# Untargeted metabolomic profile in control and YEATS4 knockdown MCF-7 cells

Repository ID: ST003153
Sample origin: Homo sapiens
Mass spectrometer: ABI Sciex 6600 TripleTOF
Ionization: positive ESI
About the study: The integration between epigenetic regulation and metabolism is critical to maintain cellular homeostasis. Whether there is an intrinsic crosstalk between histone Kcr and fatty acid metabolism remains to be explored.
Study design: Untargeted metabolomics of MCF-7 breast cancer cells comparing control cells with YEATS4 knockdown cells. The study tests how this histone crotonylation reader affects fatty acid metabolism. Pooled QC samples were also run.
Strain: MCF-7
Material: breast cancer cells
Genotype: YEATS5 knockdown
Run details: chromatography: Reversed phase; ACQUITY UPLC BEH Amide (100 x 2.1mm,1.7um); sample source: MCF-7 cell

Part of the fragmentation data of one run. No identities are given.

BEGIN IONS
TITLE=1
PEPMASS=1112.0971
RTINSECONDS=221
210.1027 333
226.7937 333
231.2301 333
234.1907 333
247.0450 333
262.1666 333
270.1913 333
281.1484 333
285.8834 333
291.9965 333
301.2862 333
303.9657 333
308.8315 333
319.3342 333
322.1406 333
332.3348 333
592.9515 666
674.0399 666
983.4123 666
992.0959 666
1021.4905 666
1112.0944 999
END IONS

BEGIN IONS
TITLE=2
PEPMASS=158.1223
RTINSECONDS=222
42.9632 127
54.9885 148
56.0482 148
57.9377 148
58.0693 295
66.0498 127
67.0599 127
70.0667 295
71.0773 148
71.9579 148
72.0820 295
74.0581 148
81.0616 148
84.0843 295
85.0756 148
86.0988 295
95.0507 148
98.1015 739
98.9762 295
102.0618 591
112.1173 148
158.1228 999
END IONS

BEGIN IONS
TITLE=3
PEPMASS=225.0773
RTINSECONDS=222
55.0562 9
70.0667 17
82.0669 63
83.0014 63
86.0089 17
94.0695 17
96.0811 35
101.0097 43
101.9497 35
109.0801 17
111.0055 43
124.0263 43
126.0378 17
132.0173 17
153.0550 317
158.1210 17
179.0687 26
180.0800 35
181.0866 17
183.0264 26
197.0822 26
225.0763 999
END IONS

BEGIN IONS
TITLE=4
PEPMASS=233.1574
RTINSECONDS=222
43.0544 141
44.0496 71
51.0544 71
67.0587 71
69.0703 71
71.9412 71
74.0593 71
82.0656 71
86.0988 999
90.9378 71
100.9927 71
104.0420 71
111.0069 71
120.0674 71
124.0232 71
127.0242 212
129.0358 71
151.8629 60
153.0585 141
173.0753 71
177.0546 71
225.0805 445
END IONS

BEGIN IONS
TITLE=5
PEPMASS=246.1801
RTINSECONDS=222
60.0816 26
85.0316 999
END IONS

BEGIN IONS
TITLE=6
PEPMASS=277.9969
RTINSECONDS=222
60.0827 23
85.0316 999
144.1036 22
END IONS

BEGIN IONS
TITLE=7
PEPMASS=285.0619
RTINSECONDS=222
71.0121 250
92.0778 250
97.0575 250
134.0630 250
136.0654 749
137.0722 749
146.0180 250
147.9689 250
150.0585 500
152.0743 500
153.9744 250
156.9639 250
173.0994 250
184.0412 250
186.0370 250
196.2524 250
210.0335 250
239.0352 250
247.1378 250
253.0876 250
266.3106 250
268.1071 999
END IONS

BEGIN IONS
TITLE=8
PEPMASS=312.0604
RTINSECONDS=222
45.0674 285
50.9731 285
54.0504 285
62.0319 333
72.0796 333
101.0308 333
106.0673 333
128.0081 666
138.8169 333
147.1512 333
180.0460 333
182.0827 333
182.9922 333
192.0151 333
198.9887 999
201.8497 333
207.1836 285
216.9886 333
222.0169 666
226.1021 666
238.7746 333
268.1163 333
END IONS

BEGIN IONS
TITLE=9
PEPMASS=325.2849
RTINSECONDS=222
57.0713 500
60.0555 999
81.0755 500
83.0027 500
97.1018 500
111.0810 500
118.0677 500
122.0636 500
152.0327 500
153.0550 500
154.0424 500
174.0288 500
178.0939 500
198.9827 999
223.0210 500
225.0172 500
227.0647 500
229.9901 500
230.8285 500
242.0081 500
243.0083 500
284.0448 999
END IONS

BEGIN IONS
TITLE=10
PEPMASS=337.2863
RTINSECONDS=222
69.0726 666
81.0705 999
81.9968 333
95.0946 333
109.1021 333
135.0085 333
154.0965 666
160.0123 333
160.1581 333
171.9752 333
174.9924 666
182.0865 999
191.9762 333
199.8917 333
205.0208 333
229.0001 666
230.1329 333
231.8096 333
238.0021 333
276.1259 333
279.0973 333
311.6956 333
END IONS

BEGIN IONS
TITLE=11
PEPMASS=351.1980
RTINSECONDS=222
81.0477 27
122.0745 249
126.0378 41
152.0604 55
156.0514 69
170.0675 27
188.9466 27
212.1181 999
230.1287 381
260.9665 27
END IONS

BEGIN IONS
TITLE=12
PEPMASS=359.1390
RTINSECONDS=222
50.0572 200
86.1028 200
122.0776 200
127.0717 200
143.1234 200
157.0854 200
171.1100 200
171.8793 400
184.9518 200
185.9508 400
186.9929 200
198.9609 200
199.9672 200
211.9606 200
212.1202 999
226.9609 200
227.9677 400
230.1351 599
238.0107 200
239.0982 200
257.9760 400
342.1105 400
END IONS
